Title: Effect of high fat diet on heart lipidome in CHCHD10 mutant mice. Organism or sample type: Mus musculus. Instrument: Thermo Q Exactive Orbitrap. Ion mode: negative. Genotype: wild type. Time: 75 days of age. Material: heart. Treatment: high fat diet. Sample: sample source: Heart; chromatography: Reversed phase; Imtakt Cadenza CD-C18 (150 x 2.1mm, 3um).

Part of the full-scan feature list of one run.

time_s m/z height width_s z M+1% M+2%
1050 790.538 7.9e6 13 1 50 15
1052 810.566 3.2e7 12 1 53 14
1053 1223.763 1.8e6 10 1 72 29
1053 878.553 9.5e5 9 1 46 16
1055 840.576 5.0e6 10 1 54 17
1055 904.570 7.3e5 8 1 46 17
1055 776.548 6.2e5 9 - - -
1056 1207.769 5.2e6 9 1 71 27
1056 839.592 5.8e5 12 - - -
1057 866.593 8.4e5 11 1 49 14
1057 849.563 6.2e5 21 - - -
1058 714.508 2.2e7 10 1 47 11
1058 899.566 1.7e6 9 1 54 14
1060 1462.028 1.6e6 8 1 102 51
1060 1538.097 7.6e5 9 1 110 50
1060 1512.047 6.9e5 14 1 101 -
1061 814.501 5.0e6 14 1 51 12
1061 746.568 1.5e6 10 1 42 -
1061 1516.010 6.6e5 8 1 100 41
1062 809.509 1.1e6 11 - - -
1063 746.514 3.2e8 11 1 48 13
1063 1494.033 1.2e7 8 1 92 48
1063 1584.065 6.3e5 7 1 92 57
1064 836.545 1.9e7 13 1 52 16
1064 776.522 5.5e6 11 1 52 16
1064 1488.043 1.7e6 9 1 108 56
1064 580.495 7.0e5 10 1 39 -
1064 1524.051 5.9e5 10 1 78 -
1065 740.525 2.4e7 11 1 48 12
1066 1520.048 7.3e6 9 1 100 50
1068 812.545 7.8e6 10 1 46 14
1068 1514.056 1.0e6 9 1 99 -
1069 772.529 1.7e8 10 1 52 14
1069 1546.063 3.3e6 7 1 115 47
1069 840.516 2.7e6 9 1 54 20
1071 786.565 6.8e6 9 1 49 14
1071 812.582 6.4e6 10 1 56 14
1071 952.591 1.4e6 8 1 54 24
1072 838.597 8.9e6 9 1 56 15
1072 816.578 2.8e6 10 1 50 -
1072 761.534 1.8e6 10 1 42 8
1072 848.582 6.1e5 10 1 43 -
1072 842.592 5.9e5 9 1 60 -
1073 1580.105 1.4e6 10 1 80 64
1074 904.607 1.2e6 13 1 63 -
1076 854.592 2.0e7 13 1 52 16
1077 913.581 4.4e6 13 1 52 19
1077 818.570 3.1e6 11 - - -
1077 878.521 1.7e6 13 1 65 27
1079 878.592 3.8e8 13 1 55 17
1079 868.564 2.8e6 14 1 55 41
1079 219.651 9.4e5 14 - - -
1080 764.524 2.8e7 11 1 49 16
1080 946.580 4.4e6 16 1 59 23
1080 887.565 4.3e6 13 1 51 16
1080 895.581 2.6e6 16 1 55 21
1080 819.573 1.8e6 14 - - -
1080 922.580 1.3e6 6 1 52 18
1080 799.549 1.2e6 13 1 39 -
1080 876.575 1.1e6 5 1 71 -
1080 1598.114 1.0e6 10 1 91 -
1081 798.544 1.1e6 10 - - -
1081 1583.121 6.5e5 16 - - -
1084 1543.145 1.3e6 8 1 89 48
1085 790.539 3.7e7 10 1 50 14
1085 709.552 2.3e7 9 1 41 10
1085 708.546 1.5e6 9 - - -
1085 673.482 1.4e6 13 1 50 14
1086 858.527 7.1e5 8 1 61 -
1088 788.582 2.4e6 10 1 50 -
1089 836.582 5.6e6 10 1 49 -
1089 767.542 1.6e6 16 - - -
1089 1556.107 1.1e6 9 1 104 76
1091 790.502 1.8e6 8 1 43 13
1091 1446.034 1.3e6 7 1 100 40
1092 722.514 9.7e7 9 1 46 12
1092 752.523 4.2e6 9 1 43 14
1092 760.529 2.1e6 9 - - -
1092 814.596 1.2e6 10 1 47 12
1092 862.598 5.7e5 17 - - -
1093 838.560 1.0e7 10 1 52 16
1093 1456.075 2.0e6 7 1 81 43
1093 846.548 1.8e6 8 1 51 -
1093 1472.049 1.5e6 7 1 85 54
1094 778.561 9.7e7 10 1 47 12
1094 1482.090 4.1e6 8 1 86 43
1094 1512.121 1.4e6 8 1 79 44
1094 816.517 1.4e6 9 1 44 22
1094 795.550 1.3e6 10 - - -
1094 1498.064 1.1e6 8 1 75 53
1094 718.540 9.4e5 9 1 51 28
1094 768.532 8.4e5 8 1 51 39
1095 748.529 9.4e7 10 1 48 12
1095 1538.136 3.0e6 9 1 107 55
1095 928.593 7.9e5 9 1 54 35
1096 592.529 4.0e6 8 1 39 8
1096 1508.106 3.3e6 9 1 92 47
1096 863.565 2.1e6 11 1 53 20
1096 794.545 1.6e6 9 - - -
1097 872.562 2.6e6 10 1 61 22
1097 643.526 1.6e6 13 1 39 -
1099 804.577 2.7e8 11 1 49 14
1099 1564.153 6.4e6 7 1 99 52
1099 744.555 2.6e6 11 1 48 14
1099 1279.068 2.3e6 7 1 76 38
1099 565.510 2.1e6 8 1 37 33
1099 821.566 1.8e6 10 1 52 14
1099 1535.181 1.6e6 7 1 97 55
1099 1534.118 9.1e5 8 - - -
1099 1253.053 8.9e5 9 1 108 -
1099 796.549 8.5e5 13 1 44 -
1099 201.147 6.6e5 9 - - -
1099 843.587 6.3e5 7 - - -
1100 575.539 6.4e7 10 1 36 8
1100 775.598 3.6e7 10 1 50 14
1100 774.545 1.3e7 11 1 44 -
1100 574.532 4.4e6 9 - - -
1100 529.532 2.5e6 10 1 32 5
1100 1558.121 1.3e6 9 1 100 72
1100 1588.148 1.2e6 10 1 97 107
1100 715.572 8.8e5 8 1 55 -
1100 1532.106 5.6e5 7 1 94 -
1101 1585.196 1.2e6 8 1 104 57
1104 854.592 4.9e8 9 1 53 16
1104 794.572 4.2e6 7 1 50 24
1104 922.580 4.1e6 9 1 50 19
1104 844.564 3.1e6 9 1 51 37
1104 213.651 1.3e6 8 - - -
1104 553.495 7.4e5 9 1 38 -
1104 213.901 5.6e5 9 - - -
1105 880.607 5.9e7 9 1 54 16
1105 852.578 3.5e6 5 1 58 -
1105 898.580 2.5e6 5 1 48 -
1105 871.582 2.4e6 10 1 39 -
1105 870.580 9.9e5 8 - - -
1105 839.601 9.8e5 9 1 32 -
1105 770.569 7.0e5 13 - - -
1105 771.572 6.3e5 8 - - -
1107 820.587 6.7e5 5 - - -
1108 1321.079 1.2e6 7 1 106 46
1109 816.555 2.8e6 13 1 51 -
1109 1550.116 2.4e6 8 1 94 52
1109 889.582 2.2e6 8 1 56 24
1110 801.613 5.9e6 13 1 50 13
1110 790.480 2.4e6 13 1 55 25
1111 698.513 7.5e6 13 1 44 12
1111 760.529 5.3e6 11 1 47 19
1111 766.540 3.4e6 15 1 52 16
1111 751.548 1.9e6 13 1 27 -
1111 1490.060 7.5e5 8 1 96 47
1111 920.497 5.5e5 11 1 37 -
1112 790.540 5.9e8 13 1 50 14
1112 1582.085 2.3e7 8 1 98 50
1112 789.959 8.2e5 9 1 57 -
1112 1547.154 6.8e5 8 1 93 55
1113 858.527 5.1e6 13 1 50 14
1113 853.535 8.5e5 11 - - -
1115 791.140 6.2e5 7 1 50 -
1115 1516.072 5.6e5 8 1 71 55
1117 788.546 9.9e6 11 1 43 -
1117 724.529 6.9e6 9 1 41 11
1118 1576.132 1.2e7 7 1 97 52
1118 775.550 7.3e6 18 1 54 19
1118 828.578 1.4e6 3 - - -
1119 862.597 5.2e6 10 1 56 -
1119 838.597 3.8e6 11 1 52 -
1119 770.569 2.1e6 10 1 52 17
1121 830.592 2.4e8 11 1 51 15
1121 207.650 5.7e5 11 - - -
1123 898.580 4.5e6 13 1 51 16
1123 820.563 2.0e6 13 1 60 42
1124 847.582 2.3e6 14 1 52 -
1124 892.608 1.8e6 10 1 63 23
1124 828.577 1.3e6 5 - - -
1125 1534.121 1.2e6 8 1 98 59
1126 748.529 3.2e7 9 1 50 -
1127 816.517 9.2e5 7 1 40 -
1128 690.508 1.5e6 8 1 43 11
1128 814.560 6.4e5 17 - - -
1130 716.524 1.1e7 9 1 43 11
1130 774.545 8.0e6 9 - - -
1130 828.577 8.2e5 5 - - -
1131 906.623 3.9e6 9 1 64 18
1131 1516.075 7.2e5 8 1 109 -
1132 1552.132 2.0e6 9 1 101 56
1132 801.566 1.9e6 10 1 63 17
1132 1558.083 1.9e6 13 1 83 -
1132 1251.795 1.3e6 8 1 73 24
1134 834.528 6.1e6 17 1 51 14
1135 766.540 6.1e8 11 1 49 13
1135 1534.085 3.5e7 8 1 94 47
1135 840.611 2.5e6 15 1 55 15
1135 1235.799 2.5e6 10 1 75 26
1135 864.612 2.2e6 18 1 43 24
1135 829.535 1.2e6 15 1 20 -
1135 1556.065 1.1e6 9 1 111 -
1135 1484.071 8.4e5 8 1 83 47
1135 765.971 7.0e5 9 1 43 -
1135 767.088 6.9e5 10 1 50 -
1136 880.608 5.2e7 13 1 56 17
1136 1560.098 2.8e6 10 1 86 43
1138 736.530 1.5e6 13 1 49 6
1138 777.610 7.8e5 13 1 68 -
1138 766.654 6.2e5 10 1 46 -
1139 792.554 2.8e7 11 1 53 14
1139 762.543 6.2e5 14 1 63 -
1140 1578.147 2.4e6 11 1 91 48
1141 762.570 1.2e6 11 1 44 -
1142 856.608 3.6e7 11 1 53 15
1143 818.593 3.8e6 11 1 47 16
1144 788.581 6.1e6 9 1 40 -
1144 838.597 4.4e6 9 1 48 -
1144 924.595 7.4e5 10 1 60 16
1144 948.594 5.6e5 17 1 66 20
1146 789.614 3.8e6 9 1 49 15
1146 868.607 2.3e6 9 1 53 16
1146 1233.734 7.5e5 10 1 74 26
1147 1510.085 1.1e6 10 1 86 52
1149 810.527 2.0e6 9 1 53 13
1150 742.540 9.5e7 10 1 45 12
1150 1486.084 1.1e6 8 1 95 47
1153 774.545 3.7e8 10 1 50 14
1153 582.511 1.1e7 9 1 37 8
1153 800.560 7.0e6 10 1 52 15
1153 1518.090 6.8e6 8 1 100 54
1153 842.532 5.9e6 13 1 54 -
1153 599.501 3.4e6 9 1 35 9
1153 780.554 2.9e6 10 1 46 13
1153 804.555 2.3e6 9 1 54 18
1153 764.583 2.1e6 11 1 41 -
1153 1542.090 2.0e6 10 1 117 71
1153 1566.088 7.8e5 9 1 90 -
1154 750.545 2.7e7 11 1 48 -
1154 1550.095 1.3e7 8 1 105 59
1154 790.596 4.3e6 14 1 49 11
1154 1526.096 2.2e6 8 1 91 45
1154 815.630 1.4e6 9 1 40 -
1154 1572.075 6.1e5 9 1 112 80
1156 837.540 1.1e6 13 - - -
1159 840.613 1.5e6 10 1 56 15
1161 844.608 1.9e6 10 1 52 18
1161 625.516 1.6e6 10 1 40 13
1161 814.596 1.1e6 9 1 39 -
1161 866.629 7.8e5 12 1 62 -
1162 882.623 3.8e7 9 1 55 16
1162 608.526 3.7e6 9 1 39 8
1162 906.624 1.3e6 10 1 54 -
1162 950.610 1.2e6 8 1 52 15
1163 1568.105 1.8e6 9 1 101 -
1163 818.569 1.4e6 10 1 54 19
1163 899.614 6.9e5 8 1 44 20
1165 792.555 1.6e8 10 1 51 14
1165 1560.100 5.6e5 12 1 97 -
1166 1586.116 3.5e6 9 1 93 52
1166 1570.116 1.2e6 13 1 74 35
1167 860.543 4.5e6 10 1 56 16
1169 855.551 6.7e5 10 1 49 22
1170 768.555 1.5e7 10 1 46 12
1170 1249.816 8.9e5 9 1 70 28
1170 877.531 6.1e5 12 1 57 -
1170 836.544 5.6e5 9 - - -
1173 1544.105 1.0e6 7 1 112 59
1173 674.513 9.9e5 10 1 47 -
1173 816.612 5.7e5 12 1 67 -
1174 780.555 3.2e6 9 1 52 17
1174 818.533 2.7e6 9 1 47 16
1176 750.545 1.1e8 9 1 48 13
1176 1185.736 1.1e7 9 1 70 28
1176 700.529 7.4e6 9 1 39 -
1176 1502.096 1.7e6 7 1 105 66
1176 1528.111 1.3e6 7 1 93 53
1177 844.547 9.1e5 17 1 51 -
1177 1512.138 8.9e5 7 1 80 46
1177 874.579 7.4e5 12 1 45 18
1178 776.560 4.3e7 12 1 49 -
1178 806.593 2.8e7 12 1 50 13
1178 1538.152 2.8e6 10 1 98 51
1179 823.583 1.0e6 15 - - -
1179 1594.198 6.9e5 12 1 93 -
1180 1564.168 1.4e6 10 1 86 49
1181 772.584 1.6e6 9 1 48 12
1182 832.608 1.7e8 10 1 51 14
1184 900.596 3.9e6 13 1 53 15
1184 849.597 2.4e6 13 1 53 16
1184 1591.238 2.0e6 7 1 105 60
1184 822.580 1.7e6 12 - - -
1184 824.580 6.9e5 14 1 43 -
1185 803.629 5.8e7 10 1 52 13
1185 871.616 1.6e6 12 1 42 13
1185 743.603 1.3e6 8 1 42 15
1185 842.591 8.9e5 12 1 46 22
1185 908.640 7.4e5 13 1 57 19
1185 793.600 6.3e5 10 - - -
1186 820.620 9.5e5 13 1 56 11
1186 702.541 7.4e5 21 1 47 11
1187 855.660 8.7e6 12 1 55 16
1187 1582.179 5.8e5 8 1 80 46
1189 794.571 2.9e7 10 1 51 14
1189 862.558 9.4e5 13 1 55 20
1189 754.568 7.5e5 10 1 16 70
1190 858.623 2.6e7 12 1 54 16
1190 788.561 1.9e6 9 1 51 -
1190 818.571 1.7e6 10 1 52 -
1190 764.560 8.3e5 12 1 54 -
1192 726.545 3.3e7 9 1 46 12
1192 829.645 1.2e7 12 1 53 15
1192 778.576 8.4e6 10 1 45 12
1192 926.611 9.9e5 14 1 56 20
1192 1211.751 7.6e5 14 1 92 33
1192 816.577 6.7e5 14 1 43 -
1194 794.535 1.2e6 10 1 50 12
1194 875.614 6.8e5 15 1 50 -
1194 596.526 6.7e5 9 1 48 -
1195 581.527 2.5e7 9 1 39 8
1195 598.517 1.0e7 12 1 38 8
1195 649.514 2.0e6 10 1 41 7
1195 897.633 6.2e5 15 1 51 13
1196 571.498 2.1e6 10 1 39 31
1199 802.577 1.3e6 10 1 57 -
1200 1263.832 9.3e5 9 1 65 28
1202 776.561 2.5e7 9 1 49 -
1202 844.548 1.7e6 9 1 52 -
1203 729.564 8.5e5 11 1 27 5
1203 861.539 5.9e5 11 1 49 -
1204 718.540 2.9e6 11 1 45 11
1208 744.556 2.4e7 9 1 46 12
1208 812.544 1.9e6 11 1 48 13
1208 829.535 6.5e5 11 1 45 12
1210 875.687 1.4e6 9 1 53 16
1211 764.561 8.5e5 11 1 48 -
1213 846.624 2.0e6 12 1 52 16
1214 770.572 4.5e6 12 1 46 13
1214 805.645 9.0e5 11 1 46 13
1214 884.640 8.2e5 12 - - -
1216 849.671 6.7e5 11 1 57 14
1216 800.627 5.6e5 9 1 48 -
1219 817.645 1.0e7 11 1 49 15
1219 828.592 3.3e6 9 1 53 -
1219 1187.752 2.8e6 12 1 67 28
1219 885.635 1.1e6 12 1 45 14
1219 834.635 6.3e5 8 1 57 18
1223 802.577 3.8e7 9 1 52 16
1223 870.564 2.6e6 11 1 57 20
1224 778.577 2.6e7 9 1 50 -
1224 843.661 3.2e6 12 1 54 15
1224 1213.768 1.0e6 13 1 69 27
1224 887.554 7.3e5 13 1 58 -
1226 846.564 1.7e6 12 1 53 -
1226 792.614 1.1e6 11 1 54 14
1227 863.555 6.2e5 13 1 45 -
1230 678.530 6.8e5 9 1 39 10
1231 610.542 1.2e7 9 1 41 9
1231 627.532 1.1e7 9 1 41 9
1231 600.514 3.3e6 9 1 42 32
1236 780.589 3.9e6 16 1 49 13
1237 653.548 6.1e6 9 1 44 10
1237 626.529 1.9e6 9 - - -
1238 636.558 7.5e6 11 1 46 10
1242 860.640 5.7e6 12 1 55 16
1242 702.545 2.6e6 9 1 45 27
1242 805.596 2.1e6 16 - - -
1243 778.577 1.5e7 10 1 51 -
1243 728.561 4.8e6 12 1 49 -
1243 874.666 1.9e6 12 1 60 16
1243 846.564 1.1e6 11 1 51 -
1243 847.646 7.9e5 9 - - -
1244 857.676 3.1e7 12 1 55 16
1244 925.664 2.5e6 12 1 59 18
1244 834.624 2.5e6 12 1 52 15
1244 797.649 5.7e5 10 1 51 16
1250 831.661 6.7e7 9 1 52 15
1250 899.648 5.2e6 12 1 51 17
1250 848.650 4.1e6 12 1 49 16
1250 821.633 1.5e6 11 1 49 36
1250 771.634 1.4e6 9 1 46 12
1250 916.638 8.7e5 15 1 51 16
1250 829.645 8.2e5 5 1 51 -
1250 967.636 7.7e5 13 1 46 16
1254 781.595 1.4e6 12 1 29 -
1254 730.573 1.0e6 19 1 43 11
1256 754.577 4.4e6 9 1 48 -
1264 804.593 1.7e6 10 1 50 -
1264 624.558 1.4e6 10 1 42 -
1264 641.548 1.2e6 10 1 42 9
1266 772.588 2.7e6 10 1 50 12
1266 756.589 8.4e5 19 1 45 12
1267 746.572 8.5e5 8 1 43 13
1268 609.559 1.1e7 8 1 41 9
1268 626.549 9.7e6 10 1 40 9
1268 599.530 2.0e6 10 1 40 30
1268 677.546 9.1e5 10 1 43 9
1268 860.694 5.7e5 12 1 26 5
1270 650.574 8.7e5 10 1 46 11
1270 667.564 7.3e5 11 1 43 13
1277 828.659 1.3e6 10 1 54 19
1279 913.665 1.4e6 11 1 54 15
1280 845.678 1.1e7 10 1 52 15
1280 862.667 1.5e6 10 1 52 15
1282 806.609 1.8e6 10 1 50 -
1292 808.624 5.8e5 11 1 59 15
